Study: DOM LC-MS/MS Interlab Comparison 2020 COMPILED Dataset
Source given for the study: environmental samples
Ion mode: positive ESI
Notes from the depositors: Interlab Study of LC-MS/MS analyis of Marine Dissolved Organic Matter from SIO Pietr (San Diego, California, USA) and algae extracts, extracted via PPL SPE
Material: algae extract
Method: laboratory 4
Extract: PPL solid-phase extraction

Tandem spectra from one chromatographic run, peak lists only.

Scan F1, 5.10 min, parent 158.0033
53.0085/0.049, 70.9801/0.057, 104.8640/0.048, 106.9920/0.480, 123.8997/0.050, 125.0027/1.000, 139.8504/0.045, 152.9986/0.047, 158.0036/0.087

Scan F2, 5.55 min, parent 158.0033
63.9874/0.037, 96.0126/0.036, 106.9918/0.374, 125.0027/1.000, 126.8557/0.038, 131.9268/0.055, 147.9250/0.042, 155.9931/0.045, 158.0023/0.067

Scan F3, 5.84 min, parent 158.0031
53.8960/0.046, 55.9145/0.049, 106.9921/0.393, 124.0746/0.057, 125.0027/1.000, 133.0681/0.048, 147.9111/0.078

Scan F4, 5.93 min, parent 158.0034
65.9130/0.049, 79.0318/0.057, 84.0290/0.051, 103.0665/0.061, 106.9919/0.299, 125.0028/1.000, 132.8416/0.048, 152.9959/0.062, 158.0025/0.071

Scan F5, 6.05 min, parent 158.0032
74.0926/0.040, 85.0842/0.046, 104.9902/0.047, 106.9921/0.323, 125.0028/1.000

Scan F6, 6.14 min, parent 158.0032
80.9803/0.038, 93.0032/0.040, 106.9921/0.312, 109.9514/0.040, 122.8520/0.044, 125.0026/1.000, 152.9978/0.077

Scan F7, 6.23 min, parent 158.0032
54.9315/0.046, 54.9730/0.049, 103.8620/0.054, 106.9919/0.340, 125.0027/1.000, 152.9975/0.091

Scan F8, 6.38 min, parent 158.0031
89.9293/0.078, 92.8771/0.067, 94.0965/0.056, 100.0784/0.061, 106.9921/0.338, 125.0028/1.000, 152.9972/0.066, 158.0038/0.059

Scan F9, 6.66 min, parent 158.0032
56.9737/0.038, 106.9919/0.344, 125.0027/1.000, 158.0035/0.087

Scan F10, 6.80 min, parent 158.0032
87.0992/0.064, 106.9920/0.384, 114.9596/0.060, 119.9906/0.070, 125.0029/1.000, 129.9236/0.055

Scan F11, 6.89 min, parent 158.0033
56.0644/0.050, 62.9950/0.043, 88.0110/0.048, 106.9921/0.437, 125.0027/1.000, 132.8340/0.058

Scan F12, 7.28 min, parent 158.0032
53.9773/0.065, 57.0075/0.061, 84.1185/0.053, 99.1312/0.063, 104.9483/0.065, 106.9919/0.399, 117.0126/0.057, 123.9616/0.060, 125.0028/1.000, 137.1547/0.057

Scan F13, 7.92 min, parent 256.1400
50.9133/0.043, 55.9298/0.057, 62.0077/0.048, 139.9499/0.050, 199.0845/0.147, 200.0768/1.000, 211.0674/0.061, 214.9705/0.044, 256.1394/0.717
